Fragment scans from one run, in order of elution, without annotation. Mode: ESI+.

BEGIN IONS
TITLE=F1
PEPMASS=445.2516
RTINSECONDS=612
443.335 100
399.235 91
353.240 51
443.273 49
175.130 36
400.251 34
367.296 30
380.130 28
107.963 26
380.993 24
284.968 18
END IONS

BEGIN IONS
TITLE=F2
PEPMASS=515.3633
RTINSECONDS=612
283.265 100
256.259 56
297.133 46
513.189 44
347.185 42
513.345 37
471.330 36
453.048 32
279.070 29
399.223 28
513.505 28
513.256 25
467.345 24
469.272 22
END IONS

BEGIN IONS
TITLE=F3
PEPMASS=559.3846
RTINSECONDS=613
559.383 100
515.317 15
556.420 9
469.296 8
283.255 8
133.084 7
183.060 7
511.868 7
219.087 6
557.346 6
399.400 6
503.274 6
518.908 6
556.392 6
366.865 5
531.405 5
321.160 5
474.258 5
513.380 5
422.791 4
457.266 4
344.761 4
END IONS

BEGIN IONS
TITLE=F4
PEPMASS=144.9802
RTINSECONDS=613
121.965 100
144.980 34
131.961 19
END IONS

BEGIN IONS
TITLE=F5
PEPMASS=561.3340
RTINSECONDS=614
559.382 100
561.326 97
559.521 27
123.045 8
324.002 7
552.820 6
558.561 6
515.349 6
310.306 5
515.327 5
185.133 5
385.246 5
515.280 5
226.951 4
158.955 4
90.975 4
140.075 4
281.290 4
END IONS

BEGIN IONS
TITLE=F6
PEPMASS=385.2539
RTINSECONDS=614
385.252 100
383.272 30
338.336 17
341.178 16
87.049 15
315.243 13
147.115 11
251.985 10
284.978 10
324.183 8
173.095 7
217.067 7
216.914 7
283.149 7
367.267 7
259.116 6
341.385 6
379.750 6
329.143 6
334.048 5
END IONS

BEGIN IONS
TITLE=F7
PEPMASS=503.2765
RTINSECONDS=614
503.281 100
501.304 18
412.277 9
457.275 9
126.064 8
480.801 8
500.994 7
139.078 7
140.067 6
291.121 6
457.245 6
388.200 6
465.008 6
400.223 5
422.953 5
239.103 5
415.227 5
411.273 4
444.262 4
368.997 4
END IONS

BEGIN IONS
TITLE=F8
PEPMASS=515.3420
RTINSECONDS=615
168.896 100
270.289 97
106.958 91
173.072 89
240.211 83
380.162 77
277.092 71
283.270 71
339.277 71
204.081 69
469.326 69
256.257 66
374.102 66
179.105 60
180.114 60
445.156 60
289.142 57
349.181 57
377.300 57
513.191 57
411.261 54
445.121 54
END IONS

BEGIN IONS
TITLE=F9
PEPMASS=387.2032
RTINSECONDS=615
387.200 100
385.251 23
341.190 15
385.313 7
284.150 6
338.372 5
216.898 5
283.060 4
342.203 3
368.387 3
385.154 3
385.218 3
340.340 3
385.113 3
90.977 2
END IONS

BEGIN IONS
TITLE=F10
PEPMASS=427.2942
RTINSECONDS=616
151.111 100
90.978 89
380.980 67
141.052 59
389.183 59
182.031 54
258.890 54
399.275 54
135.016 52
272.992 52
135.002 50
385.165 48
108.988 39
258.284 39
361.221 39
291.046 35
END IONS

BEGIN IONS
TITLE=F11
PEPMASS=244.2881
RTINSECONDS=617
242.283 100
244.291 78
124.082 65
86.099 51
175.954 35
107.965 33
END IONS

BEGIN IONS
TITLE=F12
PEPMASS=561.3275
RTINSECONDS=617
561.328 100
559.383 70
559.528 20
515.322 14
158.962 14
457.272 12
469.316 8
559.307 7
500.258 6
342.809 6
438.195 5
235.167 5
281.286 5
282.293 5
477.376 5
558.904 5
559.153 5
299.299 5
354.970 5
254.981 5
517.325 5
559.013 5
END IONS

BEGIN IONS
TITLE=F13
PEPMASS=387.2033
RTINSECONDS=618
387.200 100
385.256 32
82.944 7
282.851 7
80.947 6
341.187 5
328.990 3
218.968 3
320.881 3
90.976 3
198.980 3
218.922 3
252.870 3
385.334 2
329.159 2
216.918 2
END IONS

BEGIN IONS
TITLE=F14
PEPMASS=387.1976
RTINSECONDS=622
387.196 100
385.255 28
341.186 20
225.045 8
371.236 8
90.981 8
385.217 7
256.129 7
319.230 6
283.037 6
384.959 5
362.922 5
END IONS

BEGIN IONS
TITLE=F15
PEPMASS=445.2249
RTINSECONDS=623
443.302 100
443.331 76
399.241 65
109.101 19
334.130 18
353.231 18
385.113 16
429.204 16
371.230 16
374.346 16
400.231 16
405.011 16
223.044 15
389.256 15
443.196 15
443.241 14
329.244 12
398.817 12
361.144 10
90.975 10
END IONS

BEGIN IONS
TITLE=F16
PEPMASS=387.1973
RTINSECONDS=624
387.200 100
385.259 31
247.080 6
319.160 5
341.199 5
341.238 5
298.967 4
222.969 4
252.012 4
168.081 4
320.977 3
END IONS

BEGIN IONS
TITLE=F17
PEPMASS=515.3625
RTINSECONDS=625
513.375 100
143.004 74
84.043 72
283.260 72
445.242 69
242.919 67
406.125 67
90.976 62
313.198 59
256.266 56
512.509 56
513.510 56
444.992 54
469.339 54
397.944 51
512.276 46
END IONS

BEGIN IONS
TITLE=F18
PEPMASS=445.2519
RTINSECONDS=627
443.296 100
399.238 36
170.953 17
429.192 14
317.885 13
90.978 12
128.951 10
430.241 9
123.077 9
123.115 8
295.164 8
404.976 8
231.078 8
END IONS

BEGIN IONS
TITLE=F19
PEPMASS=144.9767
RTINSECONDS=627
121.965 100
131.960 26
END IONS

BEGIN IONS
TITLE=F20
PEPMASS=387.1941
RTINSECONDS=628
387.197 100
385.260 61
268.038 8
105.069 7
289.911 7
321.151 7
341.194 7
231.099 6
340.336 6
327.214 5
90.970 5
218.915 5
342.194 4
320.990 4
END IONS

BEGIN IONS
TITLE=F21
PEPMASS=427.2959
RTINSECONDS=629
90.973 100
425.293 84
255.905 70
306.013 67
383.237 56
165.092 51
END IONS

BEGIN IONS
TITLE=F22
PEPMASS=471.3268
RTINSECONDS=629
471.329 100
469.224 8
80.941 5
240.143 4
336.988 4
302.037 4
237.814 3
453.012 3
468.546 3
END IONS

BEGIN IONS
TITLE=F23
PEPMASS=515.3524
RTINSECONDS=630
515.351 100
377.668 7
484.887 7
513.358 6
413.281 6
450.992 6
164.835 5
82.946 5
313.140 4
453.188 4
313.031 4
360.284 4
283.258 3
327.197 3
345.231 3
500.138 3
513.286 3
432.961 3
474.984 3
427.232 3
476.205 3
512.888 3
END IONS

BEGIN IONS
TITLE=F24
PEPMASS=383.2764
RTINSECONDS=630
383.276 100
87.042 23
381.202 19
80.947 13
381.331 13
254.219 11
381.298 10
109.103 9
197.018 8
261.212 7
310.221 7
338.334 7
381.276 6
381.418 5
END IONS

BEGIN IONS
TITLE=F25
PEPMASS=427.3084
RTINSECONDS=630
427.303 100
90.975 7
198.021 5
415.108 5
408.337 4
277.290 4
258.961 4
425.263 4
226.949 3
425.327 3
210.040 3
303.123 3
425.232 3
END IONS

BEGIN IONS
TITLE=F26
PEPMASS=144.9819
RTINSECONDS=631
121.964 100
144.980 50
131.960 38
122.963 6
132.956 4
END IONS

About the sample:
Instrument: maXis
Study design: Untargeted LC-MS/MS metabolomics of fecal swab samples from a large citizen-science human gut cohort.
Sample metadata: run type: blank
Data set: AmericanGut3K dataset
